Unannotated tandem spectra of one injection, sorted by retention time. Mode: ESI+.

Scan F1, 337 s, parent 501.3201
{"msms": [[175.1474,266],[203.1436,371],[239.1465,189],[310.6714,203],[315.1852,247],[371.2634,356],[390.1868,244],[411.3358,378],[420.2994,184],[437.3128,523],[449.1937,199],[456.3208,239],[468.3582,210],[483.3138,1000],[484.3107,290],[485.3145,359],[499.3185,211],[501.3163,635]]}

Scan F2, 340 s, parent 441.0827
{"msms": [[178.1303,64],[187.1036,78],[187.1439,67],[257.1990,71],[261.1523,99],[321.2164,71],[325.0040,280],[331.0112,109],[344.0116,92],[353.2414,72],[360.2387,67],[361.0233,1000],[362.0281,136],[362.2278,71],[379.0321,863],[380.0506,101],[381.0340,84],[439.2394,77]]}

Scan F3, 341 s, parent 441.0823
{"msms": [[187.1500,213],[197.1294,221],[209.1411,138],[241.1175,141],[286.1140,148],[299.2396,141],[325.0044,706],[333.2142,157],[343.0138,502],[361.0229,648],[363.0189,178],[373.2330,162],[377.0128,206],[379.0337,1000],[379.2587,174],[380.0342,239],[383.3343,146],[424.3365,159]]}

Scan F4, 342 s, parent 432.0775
{"msms": [[193.1171,106],[195.1376,113],[201.0898,122],[211.1514,108],[252.1202,110],[298.9612,130],[299.1747,103],[323.1987,148],[324.9984,290],[333.1020,104],[338.1808,142],[343.0144,214],[349.1028,106],[361.0244,688],[362.0297,267],[371.1716,106],[379.0303,1000],[380.0347,147]]}

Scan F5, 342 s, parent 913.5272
{"msms": [[246.1402,55],[291.2650,60],[360.2466,76],[399.2377,63],[408.3198,63],[410.1656,55],[425.3342,1000],[426.3375,210],[427.3418,111],[437.3383,380],[438.3506,167],[444.3498,58],[571.4125,106],[572.3975,109],[589.4210,662],[590.4275,252],[591.4213,88],[833.4122,57]]}

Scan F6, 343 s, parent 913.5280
{"msms": [[408.3100,248],[409.1770,1000],[409.2985,181],[410.1782,278],[413.2740,171],[425.3351,639],[437.3371,641],[467.8033,199],[523.2584,181],[523.3022,214],[525.3057,309],[527.2949,253],[529.3492,359],[571.4001,393],[589.4224,409],[590.4310,291],[847.6735,190],[877.4219,199]]}

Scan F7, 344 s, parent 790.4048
{"msms": [[240.0630,79],[279.0861,64],[301.8595,64],[331.1330,480],[332.1491,64],[333.2104,70],[340.1242,66],[361.6714,74],[387.1926,1000],[388.1900,259],[404.3081,74],[409.1747,282],[431.2881,70],[527.6805,90],[535.8125,83],[597.2526,71],[609.2347,91],[635.3307,69]]}

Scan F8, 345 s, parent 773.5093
{"msms": [[307.2180,71],[325.0733,93],[333.2866,106],[337.2373,71],[351.2961,170],[355.1631,97],[369.3109,486],[370.2906,137],[386.2018,89],[387.3223,1000],[388.3205,299],[391.2210,90],[411.1804,78],[484.2644,74],[564.3276,78],[611.2521,114],[693.9976,141],[754.4001,68]]}

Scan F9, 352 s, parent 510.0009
{"msms": [[190.1617,526],[197.0967,531],[244.1754,449],[261.1592,454],[265.1915,502],[269.2092,589],[379.2208,449],[396.4832,512],[405.2686,657],[407.1095,473],[409.3505,531],[411.1050,541],[430.1672,522],[451.4915,459],[454.3704,454],[476.2639,454],[498.4897,464],[507.3259,1000]]}

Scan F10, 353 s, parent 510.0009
{"msms": [[193.1805,70],[247.1494,64],[249.1526,68],[269.1867,72],[277.1581,73],[280.2382,74],[293.2034,61],[327.1493,66],[341.1222,66],[368.2712,61],[377.9691,61],[411.3754,61],[451.3180,65],[463.3173,205],[471.2336,70],[498.3090,81],[507.3080,1000],[508.3130,477]]}

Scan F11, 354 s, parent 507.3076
{"msms": [[185.1356,132],[191.1887,105],[195.0676,95],[197.1365,114],[203.1419,101],[207.1739,139],[231.1699,97],[242.1534,98],[273.2180,140],[302.9556,134],[305.1711,93],[328.2226,153],[340.1434,98],[345.9583,113],[413.3498,96],[465.3120,99],[471.3294,117],[507.3042,1000]]}

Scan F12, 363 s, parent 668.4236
{"msms": [[181.1944,126],[231.1720,280],[238.1167,98],[246.1989,123],[256.1291,219],[257.1262,124],[264.1983,1000],[265.2050,323],[274.1423,126],[333.2165,510],[338.1112,144],[352.2251,130],[355.6893,98],[402.2425,213],[403.2396,138],[420.2442,162],[494.3229,117],[551.8165,105]]}

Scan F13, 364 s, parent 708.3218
{"msms": [[184.1246,89],[207.1146,94],[266.1913,170],[381.1321,267],[381.2599,160],[383.1069,95],[383.1369,119],[394.1919,103],[468.2308,106],[510.3556,98],[520.1733,90],[528.2659,133],[529.2568,86],[588.2755,251],[648.3027,688],[649.3027,349],[650.3085,147],[708.3159,1000]]}

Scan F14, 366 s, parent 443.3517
{"msms": [[191.1064,324],[211.1491,200],[245.2270,105],[249.1646,179],[267.1757,188],[269.1869,390],[273.2536,177],[285.1862,1000],[287.2007,385],[297.2340,101],[299.2024,166],[309.2205,101],[313.2183,132],[315.2270,189],[327.2371,100],[407.3310,124],[425.3440,254],[443.3556,515]]}

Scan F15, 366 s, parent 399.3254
{"msms": [[171.1201,204],[173.0958,167],[175.1134,419],[177.1722,224],[195.1304,196],[201.1705,322],[215.1398,543],[217.1584,242],[224.1546,264],[225.1629,284],[229.1608,238],[245.2313,165],[340.3056,204],[363.3022,272],[381.3121,456],[383.1725,198],[397.2948,179],[399.3285,1000]]}

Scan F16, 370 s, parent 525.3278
{"msms": [[211.1421,285],[215.1285,279],[220.0989,316],[231.2137,356],[243.1698,275],[252.1888,337],[263.2431,384],[281.1191,285],[337.2257,310],[337.2738,563],[357.1533,347],[409.3450,635],[410.2622,291],[427.3633,1000],[428.1311,350],[441.1041,310],[450.9931,269],[523.2938,477]]}

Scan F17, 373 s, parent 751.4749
{"msms": [[205.1200,105],[291.1912,106],[291.2717,101],[308.2973,100],[331.1619,101],[392.0778,103],[397.3430,93],[425.3386,1000],[426.3405,464],[437.3364,369],[438.3320,111],[506.7448,95],[589.4153,119],[590.4276,96],[648.3253,94],[711.9776,117],[749.4432,145],[751.4832,160]]}

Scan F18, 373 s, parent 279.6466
{"msms": [[181.0288,447],[184.0775,720],[185.0694,147],[189.0472,192],[196.9528,217],[217.1614,196],[219.0702,253],[219.1261,158],[223.0196,138],[224.1070,153],[232.1431,253],[237.1059,260],[240.0979,1000],[240.1433,194],[241.0784,214],[245.2311,205],[251.1775,172],[277.2180,176]]}

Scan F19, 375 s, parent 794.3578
{"msms": [[231.1761,72],[243.1532,92],[292.2036,94],[293.0305,83],[325.2348,86],[333.1787,89],[337.2403,98],[353.3083,85],[387.1657,80],[418.2481,75],[467.2673,72],[602.3914,84],[672.2225,76],[677.4006,91],[734.3243,276],[736.3507,90],[792.4296,78],[794.3544,1000]]}

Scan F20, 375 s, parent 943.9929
{"msms": [[228.0736,295],[325.0419,173],[405.4788,189],[415.1032,165],[454.3415,171],[463.4636,210],[479.3010,202],[480.1730,181],[535.1886,198],[542.3271,279],[569.2549,238],[616.4681,183],[741.2518,187],[818.2466,196],[849.4462,185],[858.4343,187],[882.3701,183],[943.9793,1000]]}

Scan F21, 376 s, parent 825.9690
{"msms": [[213.1285,63],[235.1727,59],[334.1768,50],[335.2143,63],[395.2329,63],[445.1987,56],[461.2042,55],[465.3100,57],[487.3057,69],[642.2791,67],[660.1595,62],[666.7334,62],[681.4615,59],[729.4980,55],[783.9982,54],[822.0193,61],[823.0667,58],[825.9662,1000]]}

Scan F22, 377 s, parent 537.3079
{"msms": [[207.1046,29],[231.1421,38],[233.1521,27],[308.2590,177],[309.2630,53],[320.1823,36],[326.2731,33],[377.2674,29],[399.0665,37],[407.2621,28],[413.3072,71],[463.6864,33],[465.3078,26],[473.2106,59],[485.3226,25],[494.2792,31],[519.2767,25],[537.3040,1000]]}

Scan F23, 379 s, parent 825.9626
{"msms": [[257.1993,96],[320.6676,120],[363.1894,103],[466.3080,99],[469.1543,153],[473.2100,98],[483.2656,163],[505.1519,113],[527.3294,96],[539.3130,159],[542.3242,96],[542.3486,96],[663.3547,98],[670.3166,108],[772.9420,116],[822.0050,102],[823.5041,161],[825.9681,1000]]}

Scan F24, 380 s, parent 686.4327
{"msms": [[231.1701,414],[256.1313,640],[266.2140,302],[274.1279,200],[282.2044,1000],[300.2157,398],[341.2376,263],[351.2316,421],[369.2362,503],[370.2438,268],[438.2542,675],[455.1895,217],[456.2664,291],[474.2789,255],[539.3408,185],[683.3274,197],[683.4012,266],[683.4476,204]]}

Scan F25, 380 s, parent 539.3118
{"msms": [[180.1125,46],[209.1380,50],[233.0730,53],[281.1343,47],[337.2737,82],[338.2724,60],[391.1974,43],[436.7046,46],[439.2026,70],[465.3594,49],[483.2470,1000],[484.2551,118],[502.3178,43],[507.2980,53],[509.3248,81],[521.3212,56],[537.3457,161],[539.3076,79]]}

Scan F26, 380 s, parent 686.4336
{"msms": [[254.2097,301],[256.1246,636],[274.1460,225],[282.1091,196],[282.2070,1000],[283.2108,265],[300.2218,195],[333.2364,170],[369.2430,508],[381.1740,158],[420.2472,201],[438.2542,499],[456.2736,444],[519.3149,181],[538.3257,166],[555.3572,151],[640.4328,169],[683.3993,229]]}

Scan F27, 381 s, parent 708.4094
{"msms": [[208.1116,196],[231.1823,138],[297.1139,138],[298.9221,124],[348.6644,135],[365.2663,129],[377.0855,151],[398.1912,131],[439.1778,128],[455.1206,121],[460.2415,138],[551.3340,132],[552.2639,560],[615.2012,126],[634.3785,152],[666.6268,121],[678.3969,165],[708.4163,1000]]}

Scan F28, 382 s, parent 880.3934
{"msms": [[230.1074,69],[293.1624,60],[350.0562,54],[355.1885,52],[378.2440,53],[384.1132,52],[433.1035,55],[507.2285,54],[555.3329,58],[598.2852,51],[659.3576,54],[664.3880,48],[690.9871,58],[738.2524,50],[820.3704,257],[821.3693,133],[848.8716,49],[880.3940,1000]]}

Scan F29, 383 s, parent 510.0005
{"msms": [[184.0718,841],[201.1635,656],[211.1432,583],[235.1271,536],[241.1349,563],[244.0831,603],[275.2704,583],[308.2595,1000],[337.2689,636],[340.6885,815],[345.1800,543],[368.9730,676],[387.1864,689],[395.4850,589],[459.3290,550],[461.3803,550],[480.9536,589],[508.3117,802]]}

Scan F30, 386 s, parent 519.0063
{"msms": [[184.0751,1000],[188.1155,152],[233.1501,154],[249.1764,152],[261.1858,201],[277.1897,154],[279.2307,154],[293.9804,154],[298.7491,192],[337.2726,305],[338.2931,180],[424.4789,147],[433.4787,161],[442.4973,167],[451.5255,169],[480.4838,167],[503.2210,166],[517.3457,169]]}

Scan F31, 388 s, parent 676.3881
{"msms": [[181.1016,90],[253.2141,98],[257.1905,91],[262.9913,96],[293.2050,87],[325.1710,119],[347.1273,89],[347.6722,82],[365.2002,99],[440.9487,112],[460.2322,82],[515.3068,98],[543.2205,89],[546.2158,82],[577.3205,140],[578.3220,142],[579.3215,118],[676.3930,1000]]}

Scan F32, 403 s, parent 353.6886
{"msms": [[189.0894,565],[215.0775,848],[217.1317,533],[227.1771,462],[228.0795,489],[250.1309,478],[259.1333,630],[272.0367,478],[282.1547,451],[295.0790,484],[312.1930,457],[316.1862,462],[318.0932,462],[321.6703,446],[330.6897,908],[339.1849,511],[346.1622,582],[353.6908,1000]]}

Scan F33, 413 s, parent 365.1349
{"msms": [[205.0729,86],[233.0700,122],[243.0968,98],[245.1206,134],[247.0939,120],[247.1406,125],[254.1183,75],[255.1600,158],[284.2996,173],[301.1704,94],[308.0777,82],[320.2016,135],[328.1877,221],[331.2162,87],[344.3008,87],[362.1810,207],[363.1959,1000],[365.1319,103]]}

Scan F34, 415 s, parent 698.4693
{"msms": [[184.0760,247],[228.1304,151],[256.1254,166],[274.1320,152],[294.2440,1000],[295.2432,196],[321.1544,154],[347.2485,148],[363.2667,271],[381.2728,243],[432.2789,276],[436.0927,147],[450.2993,140],[505.0705,155],[638.5590,152],[695.3955,158],[695.4448,384],[696.4368,484]]}

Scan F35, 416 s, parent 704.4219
{"msms": [[282.2037,23],[387.8277,25],[389.2345,24],[453.2828,22],[460.2559,30],[466.7853,29],[533.3133,22],[561.4781,65],[563.2703,27],[567.5388,22],[574.1437,24],[591.3365,197],[592.3317,43],[660.3982,37],[686.4141,23],[702.3903,25],[702.4301,23],[704.4197,1000]]}

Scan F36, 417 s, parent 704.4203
{"msms": [[227.1314,15],[255.1179,15],[360.7039,19],[363.1240,16],[385.2717,15],[441.2366,22],[546.7459,17],[561.5184,19],[566.5460,23],[591.3379,126],[592.3436,51],[659.3926,18],[686.4131,18],[690.3768,15],[701.4261,20],[702.3058,16],[702.3972,27],[704.4185,1000]]}

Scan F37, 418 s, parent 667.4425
{"msms": [[175.0966,101],[238.2158,104],[264.1937,573],[266.2125,277],[278.1197,130],[335.2267,213],[420.2535,111],[422.2577,133],[438.2557,127],[457.3291,102],[515.3275,121],[519.3174,105],[521.3182,103],[582.2440,133],[595.2222,127],[665.4089,196],[665.4489,213],[667.4375,1000]]}

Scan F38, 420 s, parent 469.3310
{"msms": [[175.1433,72],[207.1713,103],[211.1193,64],[213.1259,65],[213.1866,64],[233.1552,111],[237.1261,72],[247.1729,105],[273.1854,80],[278.2014,58],[317.2074,124],[318.2039,60],[319.2320,57],[361.2482,59],[423.3159,174],[451.3195,130],[467.3170,126],[469.3272,1000]]}

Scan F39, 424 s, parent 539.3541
{"msms": [[191.1797,43],[238.1417,36],[249.1074,41],[268.9584,43],[279.1302,39],[329.0357,46],[331.2493,37],[345.2184,39],[361.1042,38],[442.0615,35],[457.3825,42],[479.2925,98],[520.3453,36],[521.3632,34],[524.3381,41],[537.3144,58],[537.3467,55],[539.3526,1000]]}

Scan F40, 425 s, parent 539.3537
{"msms": [[185.1324,85],[201.0909,109],[236.1517,80],[275.1725,91],[309.2344,94],[310.2090,85],[344.1616,82],[384.2440,83],[451.2569,81],[453.1892,92],[464.3957,85],[502.3254,87],[503.2346,83],[508.3091,104],[537.2643,92],[537.3320,108],[537.3734,126],[539.3481,1000]]}

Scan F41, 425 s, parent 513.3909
{"msms": [[185.1318,49],[187.1507,55],[217.1186,45],[225.1207,55],[271.1935,56],[301.0542,55],[313.2680,43],[329.0994,48],[335.2422,49],[341.9506,50],[353.2497,48],[357.2213,45],[359.2157,56],[437.3041,55],[461.3286,46],[495.3364,48],[511.2666,52],[513.3901,1000]]}

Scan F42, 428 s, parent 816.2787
{"msms": [[181.1053,40],[209.1535,35],[247.2675,37],[262.2268,38],[291.0653,190],[292.0656,91],[309.0762,1000],[310.0734,115],[311.0864,81],[313.2823,55],[317.1634,36],[321.0769,107],[351.2144,33],[399.1197,133],[400.1256,62],[401.1319,63],[491.2039,34],[635.4127,36]]}

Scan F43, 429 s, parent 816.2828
{"msms": [[184.0702,125],[228.1347,82],[246.9636,72],[261.2224,134],[291.0638,91],[309.0761,1000],[321.0751,90],[377.2698,99],[385.3375,155],[387.3495,79],[399.1183,250],[525.7574,91],[592.7018,73],[619.4147,77],[658.2126,74],[745.2432,80],[813.4948,85],[813.5795,71]]}

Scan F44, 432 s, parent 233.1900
{"msms": [[179.1434,63],[187.1082,170],[189.1616,116],[217.1574,690],[218.1603,194],[219.1922,95],[233.1880,1000]]}

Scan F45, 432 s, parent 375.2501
{"msms": [[207.2089,99],[231.0929,101],[245.1868,65],[254.0177,94],[271.0854,72],[277.2129,77],[289.1383,71],[309.1109,57],[314.2257,75],[321.1800,96],[341.2429,39],[355.3400,77],[357.1761,75],[375.2494,1000]]}

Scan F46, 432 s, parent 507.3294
{"msms": [[184.0765,42],[193.1830,47],[223.1454,36],[257.1585,37],[316.2888,54],[319.2049,39],[333.2374,37],[340.0067,40],[341.0684,36],[369.3031,38],[377.1829,44],[396.1434,36],[404.4760,37],[409.3069,74],[412.3256,45],[429.3348,37],[505.2957,62],[507.3290,1000]]}

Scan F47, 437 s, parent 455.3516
{"msms": [[185.1356,258],[187.1519,354],[189.1654,1000],[193.1579,160],[201.1633,789],[203.1786,812],[215.1837,321],[217.1943,145],[222.1925,196],[227.1754,140],[242.2016,158],[243.2071,242],[247.1685,173],[255.2189,230],[409.3466,356],[437.3377,588],[453.3382,189],[455.3546,737]]}

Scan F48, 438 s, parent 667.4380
{"msms": [[184.0717,81],[246.1252,34],[265.1373,34],[306.1137,42],[321.1871,35],[322.9759,37],[331.1499,37],[341.1414,44],[352.1987,34],[363.2740,35],[418.2210,35],[428.0741,35],[440.3289,35],[448.3510,36],[465.3487,59],[538.1745,38],[665.4288,232],[667.4380,1000]]}

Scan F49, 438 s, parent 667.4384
{"msms": [[184.1569,100],[220.0860,70],[237.1335,83],[248.0545,83],[290.1133,91],[329.2035,81],[334.2193,68],[344.2476,69],[363.3110,76],[507.3536,70],[564.2370,87],[582.2488,83],[593.3207,78],[664.4206,96],[665.3878,120],[665.4394,176],[665.4968,76],[667.4406,1000]]}

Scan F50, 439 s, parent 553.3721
{"msms": [[210.1193,25],[210.1368,39],[220.0955,29],[234.1123,35],[298.1625,26],[315.2180,31],[327.1581,34],[352.2547,25],[381.2099,27],[475.2102,39],[477.3308,27],[478.3348,30],[492.3026,25],[520.3969,27],[537.3065,29],[539.3422,46],[551.3633,108],[553.3699,1000]]}

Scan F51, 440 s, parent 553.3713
{"msms": [[184.0788,105],[195.1104,93],[205.0999,141],[209.1127,92],[236.0932,94],[244.1316,87],[257.1886,131],[259.1854,115],[263.0887,99],[265.1974,107],[312.1065,99],[323.2046,88],[354.2002,121],[491.2564,140],[520.3571,103],[537.2942,91],[551.3597,206],[553.3685,1000]]}

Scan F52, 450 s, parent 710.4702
{"msms": [[201.1260,291],[245.1856,270],[270.1466,324],[292.2267,597],[310.2380,446],[351.2608,192],[361.2502,448],[362.2605,187],[367.2118,200],[379.2580,447],[419.2661,196],[430.2644,397],[431.2928,187],[448.2818,1000],[449.2840,257],[466.2881,335],[567.5468,166],[707.3969,207]]}

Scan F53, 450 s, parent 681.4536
{"msms": [[183.0657,25],[201.1972,27],[247.2418,23],[258.1861,26],[260.0522,26],[265.1856,22],[269.0375,22],[342.1573,24],[431.3029,26],[597.9915,24],[605.2464,23],[651.3150,23],[653.3868,29],[678.3777,22],[679.3586,142],[679.4404,90],[679.4730,85],[681.4543,1000]]}

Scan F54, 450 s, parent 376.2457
{"msms": [[197.1318,97],[204.0996,218],[209.1982,117],[252.9397,69],[253.0478,109],[264.1180,292],[264.1407,148],[273.0970,94],[279.2263,112],[316.2256,162],[368.2667,105],[374.3344,106],[376.2415,1000]]}

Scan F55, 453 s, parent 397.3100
{"msms": [[193.1008,699],[207.0668,559],[216.1763,613],[229.1033,591],[229.1564,720],[247.0862,731],[250.1284,581],[255.1396,979],[257.0806,785],[269.3029,538],[293.0150,753],[296.0828,774],[304.0149,850],[343.2003,1000],[345.1631,731],[359.1906,688],[395.3613,807],[395.4436,548]]}

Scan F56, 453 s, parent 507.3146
{"msms": [[181.0836,718],[197.1275,692],[201.1676,769],[219.1704,581],[222.2274,641],[245.1176,615],[250.9205,880],[262.1586,803],[305.2792,692],[311.2742,658],[334.2456,581],[341.2560,632],[383.9017,590],[384.1858,1000],[446.3131,880],[447.2624,667],[486.3323,624],[501.2499,624]]}

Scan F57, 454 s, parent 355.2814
{"msms": [[217.1189,120],[226.1702,45],[239.1811,50],[267.1107,106],[277.1315,128],[335.1560,105],[353.1979,69],[355.2803,1000]]}

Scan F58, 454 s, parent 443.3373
{"msms": [[175.1069,51],[177.0874,58],[183.1183,69],[211.1497,49],[231.0758,67],[270.1661,56],[275.0685,54],[291.1609,63],[297.2563,64],[301.1737,106],[301.2841,49],[305.2083,66],[305.2893,57],[310.1299,63],[319.2141,56],[335.1824,66],[355.3130,67],[443.3345,1000]]}

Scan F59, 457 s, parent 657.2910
{"msms": [[497.3241,58],[524.2347,93],[551.2697,86],[579.2585,156],[580.2594,93],[597.2638,76],[598.2782,55],[607.2479,162],[608.2476,54],[609.2601,61],[610.2550,60],[625.2615,129],[626.2645,92],[639.2838,483],[640.2772,106],[654.4505,98],[655.3257,68],[657.2958,1000]]}

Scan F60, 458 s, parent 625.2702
{"msms": [[465.2345,232],[501.2321,254],[502.1975,172],[529.2238,266],[547.2427,455],[552.2696,642],[553.2193,279],[553.2714,230],[565.2758,161],[575.2267,401],[581.3141,782],[582.3127,204],[589.2436,804],[590.2423,215],[607.2495,1000],[608.2526,423],[622.0278,161],[623.2545,161]]}

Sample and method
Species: Trachymyrmex septentrionalis fungus garden
MS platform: maXis
Extract: dichloromethane/methanol
Method: C18 reversed phase, ESI, maXis Q-TOF
Material: fungus garden
Project: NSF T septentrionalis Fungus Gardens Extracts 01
